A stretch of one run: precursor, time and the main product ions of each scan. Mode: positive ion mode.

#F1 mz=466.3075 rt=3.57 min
119.084[201];145.098[126];153.096[164];157.105[184];158.083[222];159.112[174];175.142[112];183.112[164];
185.129[160];187.146[153];197.131[109];200.123[119];201.161[116];209.137[464];211.141[119];212.138[136];
213.170[170];222.207[112];225.166[188];227.149[368];228.150[140];229.160[130];239.181[198];253.192[126];
277.188[116];282.852[130];304.198[133];306.191[123];319.240[835];320.243[184];325.043[119];336.123[112];
337.253[999];338.259[232];381.025[116];412.281[784]

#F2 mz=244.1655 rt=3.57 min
116.002[22];130.066[22];131.152[16];146.065[17];147.063[21];158.057[37];159.067[268];160.070[46];
162.049[16];168.076[19];172.077[130];173.079[17];175.066[36];184.076[23];185.084[44];186.086[92];
188.047[28];198.090[32];200.096[17];200.953[28];204.083[27];242.156[48];244.167[999]

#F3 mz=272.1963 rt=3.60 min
132.088[29];133.056[36];156.084[40];158.060[103];159.067[505];160.067[216];168.079[33];172.077[223];
173.078[144];174.095[29];175.064[88];176.077[27];179.062[40];183.069[56];184.075[541];185.083[197];
186.084[48];188.045[33];198.095[41];199.091[25];200.086[28];202.093[39];206.049[37];207.071[28];
208.054[49];227.098[29];228.137[31];234.037[28];270.184[518];272.198[999]

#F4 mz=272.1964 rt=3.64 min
146.089[14];158.057[21];158.978[14];159.066[208];160.072[80];161.085[34];162.041[21];163.828[17];
168.086[18];170.090[20];171.064[20];172.078[115];173.081[50];174.086[33];175.058[53];177.034[26];
179.058[29];184.076[316];185.079[194];186.089[80];192.010[20];198.081[33];199.104[20];200.096[22];
207.026[14];209.085[20];212.101[24];213.114[17];244.827[27];249.135[15];256.176[17];268.158[20];
270.183[285];272.200[999]

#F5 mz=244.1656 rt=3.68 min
103.053[46];104.052[73];107.950[50];120.074[80];146.057[111];147.060[65];158.057[140];159.067[999];
160.075[172];166.065[52];168.101[86];169.094[40];172.075[597];173.082[119];174.053[54];175.058[84];
184.073[128];185.076[130];186.055[161];188.083[67];198.090[52];200.105[96];201.089[52];202.075[90];
208.827[71];214.923[69];228.050[46];232.101[48];242.156[377]

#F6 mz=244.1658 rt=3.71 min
120.046[19];146.060[45];147.053[18];154.076[45];158.057[25];159.067[504];160.075[42];161.992[25];
162.057[31];168.084[22];170.057[60];171.064[20];172.075[132];173.085[55];175.063[28];177.051[20];
184.076[213];185.087[19];186.085[60];188.067[32];198.090[24];200.069[20];209.021[26];210.063[28];
225.172[34];226.091[39];242.150[94];244.169[999]

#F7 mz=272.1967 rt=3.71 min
120.046[17];129.065[24];138.096[15];146.057[40];156.084[38];159.069[452];160.040[14];160.090[63];
166.065[16];168.080[40];172.074[256];173.079[91];174.087[19];175.063[100];184.075[278];185.082[136];
186.088[81];189.072[21];198.099[65];209.989[15];212.101[16];215.138[24];216.055[21];223.129[19];
223.958[17];242.122[15];254.180[21];269.889[11];270.186[433];272.201[999]

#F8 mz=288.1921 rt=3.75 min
93.052[13];130.081[13];132.048[12];133.049[11];144.040[18];158.057[66];159.067[285];160.068[69];
161.052[10];162.054[23];172.075[186];173.094[27];175.061[19];184.073[115];185.083[24];186.091[38];
188.063[22];189.072[25];198.092[62];200.078[13];212.147[10];213.086[11];216.102[14];226.129[10];
250.838[14];270.185[999];271.189[147];272.178[11];286.181[81];288.196[226]

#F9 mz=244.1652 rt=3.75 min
97.992[21];115.982[33];130.059[43];131.064[23];145.050[38];146.061[31];147.060[32];158.057[42];
159.067[999];160.071[141];167.803[29];168.084[68];169.077[41];172.076[364];173.080[86];174.045[34];
175.063[101];176.069[27];184.072[128];185.081[59];186.089[61];198.087[33];199.099[51];200.069[29];
202.084[47];226.091[27];240.132[21];242.155[193]

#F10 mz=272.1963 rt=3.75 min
116.043[13];130.059[26];145.050[11];158.062[25];159.068[482];160.074[158];162.057[18];168.080[32];
172.076[150];173.080[60];175.063[28];176.069[13];177.051[25];184.075[191];185.082[135];186.087[47];
188.069[19];196.068[19];198.092[28];199.087[14];200.105[20];202.121[18];203.091[21];209.989[11];
212.110[13];213.048[12];223.834[17];228.137[17];240.103[14];270.187[323];272.200[999]

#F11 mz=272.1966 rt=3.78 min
63.908[30];97.060[37];115.057[42];132.902[27];139.048[37];146.057[39];158.051[51];159.067[999];
160.076[150];161.092[27];168.079[51];169.982[43];170.056[37];172.075[563];173.080[163];175.059[39];
177.042[34];184.076[547];185.080[299];186.084[230];187.091[26];188.065[42];188.240[31];197.087[25];
198.095[65];200.101[71];201.939[50];212.100[55];227.127[25];228.088[27];230.173[33];238.131[25];
268.157[56];270.002[17];270.183[887]

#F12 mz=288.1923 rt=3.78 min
127.851[87];130.066[73];132.051[111];142.064[80];145.057[135];159.070[773];160.070[94];162.057[66];
166.057[101];168.084[76];169.077[121];172.074[108];173.095[83];174.053[94];175.064[402];176.068[132];
177.076[108];180.083[108];183.069[83];184.074[73];185.073[80];188.066[291];198.090[659];199.092[191];
200.114[139];210.091[90];212.100[291];215.086[80];216.061[97];240.142[94];241.161[90];258.179[76];
262.953[83];270.189[312];271.193[73];286.182[999]

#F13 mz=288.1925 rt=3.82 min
116.050[133];123.110[110];132.043[81];144.076[94];145.049[94];146.060[142];158.070[84];159.068[773];
160.075[275];162.057[204];163.072[94];169.915[120];171.072[107];172.076[433];173.087[133];174.070[84];
175.060[291];176.074[194];183.059[91];184.071[175];186.088[126];198.090[294];199.087[87];200.101[87];
202.075[103];212.101[91];214.129[81];219.167[97];236.089[116];240.142[139];241.150[81];268.178[107];
269.181[81];270.176[181];286.177[757];288.194[999]

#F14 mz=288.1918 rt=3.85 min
130.051[41];132.043[52];146.065[52];147.060[62];151.044[64];156.084[53];158.065[41];159.066[533];
160.075[37];162.056[239];171.063[119];172.081[125];174.061[80];175.067[198];176.070[126];183.067[64];
184.073[404];185.071[173];186.090[141];188.073[55];189.080[110];194.100[37];198.086[326];200.100[68];
201.080[64];212.109[43];227.121[64];245.126[39];263.201[48];268.164[71];270.170[41];271.197[50];
274.066[59];285.247[37];286.179[435];288.195[999]

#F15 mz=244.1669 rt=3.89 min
104.046[29];130.066[62];145.050[23];146.065[23];147.068[28];154.068[42];159.069[639];160.067[33];
165.073[16];166.970[41];172.077[144];175.063[52];175.187[16];183.081[31];184.074[26];186.055[46];
189.071[16];194.909[21];202.084[30];216.120[22];219.828[37];242.151[41];244.170[999]

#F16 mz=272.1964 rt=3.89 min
120.050[26];130.061[71];140.057[27];155.948[29];156.084[23];158.059[76];159.067[759];160.072[129];
161.070[29];162.049[34];168.080[20];170.054[24];172.076[345];173.085[123];175.063[98];176.035[29];
177.051[21];182.099[29];183.064[24];184.074[729];185.082[222];186.084[88];187.096[47];188.096[40];
198.093[31];199.093[27];200.096[27];202.123[29];214.110[24];217.030[22];223.091[20];228.137[23];
236.100[24];257.187[27];270.186[999];270.330[23]

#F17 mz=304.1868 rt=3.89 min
130.060[46];134.058[31];146.052[39];156.084[30];158.051[80];158.121[28];159.066[166];160.072[107];
171.064[77];172.077[30];173.116[31];174.070[28];175.070[34];176.070[214];177.977[33];183.072[31];
184.073[273];185.086[57];186.042[40];188.081[55];191.075[31];198.090[164];199.097[62];213.109[46];
225.104[29];226.119[38];227.127[42];240.138[51];241.129[32];242.906[49];254.150[40];268.178[36];
284.155[70];286.180[999];287.184[168];304.191[165]

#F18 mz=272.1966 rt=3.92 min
95.086[7];116.043[8];130.066[18];146.058[19];156.076[7];158.057[10];159.065[227];160.072[46];
167.077[9];168.087[23];169.077[10];170.065[13];172.075[70];173.082[33];174.053[8];175.061[50];
183.064[11];184.072[196];185.081[164];186.089[42];187.089[12];188.056[10];189.107[15];197.078[9];
198.091[23];199.100[7];200.100[8];211.136[7];213.123[8];214.113[14];216.101[7];228.137[10];
234.018[8];260.160[9];270.187[392];272.200[999]

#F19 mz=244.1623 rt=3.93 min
92.059[184];155.074[99];159.066[999];160.071[224];172.071[199];173.074[159];175.062[234];184.048[104];
185.079[104];185.903[99];186.053[368];188.056[104];200.074[134];201.084[144];202.084[139];203.091[104];
235.082[149];242.153[492]

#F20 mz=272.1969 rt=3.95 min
105.036[10];120.039[10];130.061[31];141.056[8];145.057[8];146.057[16];147.060[9];158.057[25];
159.068[459];159.141[7];160.071[35];161.068[8];162.056[8];168.081[62];172.075[260];173.080[55];
174.091[7];175.063[24];176.072[7];182.099[7];183.064[12];184.075[294];185.081[160];186.087[53];
187.096[8];188.065[11];197.078[16];198.095[30];199.092[12];200.104[20];202.084[8];224.120[8];
226.125[8];256.176[8];270.186[488];272.200[999]

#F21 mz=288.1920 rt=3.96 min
120.039[37];144.038[38];145.057[26];147.062[26];155.066[52];156.084[25];159.067[158];160.073[50];
162.057[95];167.077[31];168.084[34];170.065[27];171.064[33];172.074[63];175.063[231];176.074[52];
178.045[29];183.058[28];184.079[73];186.087[107];187.089[30];188.069[101];198.089[113];199.094[71];
200.071[54];201.062[43];202.083[59];212.094[42];214.124[28];227.886[34];241.933[30];254.150[27];
256.176[28];270.186[27];286.181[332];288.195[999]

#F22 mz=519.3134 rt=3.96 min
162.053[48];257.177[61];258.152[105];260.165[999];261.173[150];261.783[38];276.160[48];293.040[61];
298.973[71];360.796[71];383.268[51];431.889[59];461.099[59];466.880[59];487.387[61];493.754[102]

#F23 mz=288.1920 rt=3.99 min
105.030[51];116.050[57];129.065[65];144.038[63];145.050[63];146.055[110];156.084[114];158.059[102];
159.067[505];160.072[128];162.051[238];162.130[55];172.079[75];174.048[55];175.065[539];176.086[65];
183.069[75];184.076[665];185.077[244];186.064[222];187.061[55];188.071[108];189.072[69];198.091[289];
199.098[142];200.105[94];201.080[57];203.092[81];212.100[81];214.091[65];223.949[57];228.106[57];
236.903[96];240.139[81];270.186[100];286.180[999]

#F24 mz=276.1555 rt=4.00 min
93.059[51];105.049[75];130.066[111];146.065[144];147.067[102];152.946[64];157.113[46];158.057[60];
159.069[157];161.071[77];162.057[68];163.065[53];172.080[64];174.061[38];175.064[849];176.072[100];
177.068[77];186.100[46];188.073[181];189.080[93];190.081[102];193.063[53];202.084[192];273.201[38];
274.181[999]

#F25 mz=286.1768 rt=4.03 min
116.050[75];118.064[38];130.063[47];144.046[47];146.056[78];158.059[91];159.068[540];160.078[42];
162.054[171];172.076[217];173.073[106];174.054[79];175.064[417];176.063[75];181.077[42];182.099[79];
183.067[190];184.075[611];185.089[142];186.084[210];188.068[118];189.090[40];198.092[463];199.091[85];
201.080[142];202.087[103];211.099[47];212.104[55];226.126[81];227.127[44];241.151[48];251.909[54];
254.160[40];270.180[57];284.194[106];286.181[999]

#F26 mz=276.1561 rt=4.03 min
96.046[73];120.046[59];146.057[100];147.065[42];158.053[70];159.067[212];160.075[101];161.085[39];
162.055[241];172.088[105];173.071[35];175.062[665];176.066[122];178.050[51];180.871[58];186.100[61];
188.068[224];189.081[45];190.081[51];198.926[35];200.068[49];202.090[107];203.087[44];206.971[37];
212.770[39];215.971[39];231.122[52];247.157[52];259.144[45];273.197[150];274.180[999]

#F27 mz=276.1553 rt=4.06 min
85.980[42];132.044[86];146.061[112];147.067[79];159.066[125];160.070[100];162.055[69];172.074[36];
173.084[27];174.082[31];175.063[603];176.064[47];178.053[55];179.050[31];186.085[126];188.078[68];
191.053[47];198.099[74];200.114[30];202.090[87];203.085[33];227.944[29];230.120[33];234.955[44];
242.152[33];273.204[82];274.182[999]

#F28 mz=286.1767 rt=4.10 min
128.060[49];130.066[91];132.049[43];146.062[55];147.070[54];156.078[51];158.061[243];159.068[712];
160.074[155];162.055[217];172.076[407];174.051[93];175.060[307];176.068[104];180.075[43];183.066[113];
184.075[660];185.078[228];186.078[194];187.065[56];188.071[49];189.075[62];198.089[923];199.095[99];
200.097[66];201.107[70];202.088[72];211.099[73];212.106[124];214.117[63];224.102[50];226.124[88];
240.140[128];268.165[90];284.190[78];286.179[999]

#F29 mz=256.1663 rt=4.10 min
146.069[38];147.060[68];158.069[61];159.068[889];160.070[68];167.201[92];169.086[49];172.075[576];
175.060[226];176.056[52];184.071[219];185.081[395];186.055[999];187.098[66];188.073[96];188.153[66];
189.072[80];192.072[78];196.113[78];198.090[181];200.072[136];202.094[47];209.076[52];210.083[61];
214.084[87];222.958[99];240.123[61];243.055[75];252.939[94];256.167[233]

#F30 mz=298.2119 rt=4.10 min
155.082[66];158.061[98];159.069[313];172.075[218];173.076[69];183.064[109];196.068[126];197.096[55];
198.099[63];198.225[69];201.107[72];210.086[98];211.081[60];216.096[95];217.106[80];224.102[77];
247.046[57];248.944[60];261.962[69];296.199[164];298.215[999]

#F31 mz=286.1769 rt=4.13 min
128.046[27];130.063[56];132.073[29];146.058[74];158.058[150];159.067[532];160.076[79];162.056[88];
165.951[33];168.084[32];171.068[32];172.073[140];173.083[61];174.066[41];175.061[178];176.071[48];
183.068[72];184.075[342];184.836[31];185.081[128];186.087[174];188.069[99];189.071[30];191.119[28];
197.078[29];198.092[553];199.097[128];200.077[96];210.091[56];212.105[46];226.123[86];228.133[29];
240.146[63];268.165[30];284.203[58];286.180[999]

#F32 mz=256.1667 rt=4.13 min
95.062[52];98.871[38];130.071[56];146.059[203];147.069[195];149.023[74];154.068[70];159.068[395];
160.083[50];166.066[50];168.084[128];170.057[48];172.072[213];173.079[136];174.058[167];175.061[542];
176.072[126];180.075[70];183.064[56];184.075[999];185.082[369];186.059[487];187.087[94];188.067[167];
189.072[72];198.087[70];199.097[108];200.069[52];201.080[80];212.128[42];216.927[54];219.753[96];
242.157[42]

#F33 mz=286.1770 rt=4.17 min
130.065[73];132.046[37];146.058[84];147.065[29];158.062[103];159.066[581];160.072[66];162.054[100];
172.073[197];173.082[65];174.054[162];175.061[220];176.068[40];183.068[77];184.074[341];185.081[85];
186.079[156];188.070[120];189.080[29];197.081[31];198.090[461];199.094[175];200.082[59];201.078[54];
202.084[47];210.088[45];211.099[53];212.112[95];214.113[40];216.106[31];226.124[64];240.139[138];
254.155[31];268.166[40];284.210[31];286.179[999]

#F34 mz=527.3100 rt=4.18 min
184.074[38];211.136[48];257.217[38];258.183[68];260.156[72];269.171[57];270.184[999];271.200[45];
272.206[102];273.197[36];275.207[45];284.183[52];286.185[57];317.707[54];343.868[61];359.889[43];
376.881[52];380.242[48];381.262[165];383.243[90];412.157[39];472.751[81];476.362[55];527.315[152]

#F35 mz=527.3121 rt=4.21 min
137.131[47];169.127[61];211.127[56];212.135[67];234.057[43];243.174[47];260.156[124];270.188[999];
271.182[72];272.207[191];314.150[54];357.185[106];358.180[52];381.250[117];382.263[95];388.050[54];
392.192[74];419.161[67];527.307[232]

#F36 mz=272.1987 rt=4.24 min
130.066[9];145.052[7];146.058[6];158.058[7];159.068[308];160.071[46];168.079[22];169.081[6];
172.075[183];173.080[36];174.083[5];175.063[12];184.075[219];185.082[115];186.090[40];187.091[10];
198.091[19];199.095[10];200.103[6];270.186[335];272.202[999]

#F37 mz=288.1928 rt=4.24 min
116.048[9];130.063[11];134.058[8];144.042[20];145.045[13];146.060[25];147.068[19];156.080[9];
158.063[31];159.069[261];160.073[54];162.056[123];163.057[19];172.075[120];173.082[26];175.062[113];
176.070[24];183.068[34];184.074[103];185.083[22];186.084[98];187.088[16];188.069[34];189.076[13];
197.079[14];198.090[107];199.099[22];200.096[13];201.091[9];202.082[29];212.107[25];214.126[14];
226.122[18];240.139[9];286.181[224];288.196[999]

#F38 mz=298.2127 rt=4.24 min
136.922[63];158.059[107];159.067[438];160.066[106];161.068[49];162.056[145];172.077[329];173.078[184];
174.053[49];181.051[37];183.066[111];184.076[84];196.068[53];198.099[43];199.096[47];210.090[53];
211.099[53];228.136[43];232.927[45];240.132[84];246.125[49];247.116[49];269.191[51];296.202[121];
298.215[999]

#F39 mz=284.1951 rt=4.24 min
89.038[57];92.040[70];105.049[66];131.071[46];132.095[52];142.061[63];146.054[136];147.068[81];
158.061[79];159.069[925];160.071[287];162.050[50];171.072[50];172.075[407];173.082[169];174.055[145];
175.062[396];176.074[50];183.063[142];184.072[640];185.083[173];186.066[85];188.072[307];196.082[112];
198.092[999];199.099[191];202.093[57];212.107[155];213.071[83];214.119[74];216.111[57];226.117[200];
240.144[175];241.150[53];244.936[72];252.901[64]

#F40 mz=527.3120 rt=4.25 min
70.062[80];124.999[63];187.061[96];211.094[123];235.111[83];254.058[96];270.186[999];271.194[143];
272.203[322];333.044[90];357.179[50];374.854[83];379.260[93];381.243[166];422.836[126];485.910[86];
527.309[156]

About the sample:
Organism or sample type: Pseudomonas aeruginosa
Mass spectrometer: microTOF LC
Preparation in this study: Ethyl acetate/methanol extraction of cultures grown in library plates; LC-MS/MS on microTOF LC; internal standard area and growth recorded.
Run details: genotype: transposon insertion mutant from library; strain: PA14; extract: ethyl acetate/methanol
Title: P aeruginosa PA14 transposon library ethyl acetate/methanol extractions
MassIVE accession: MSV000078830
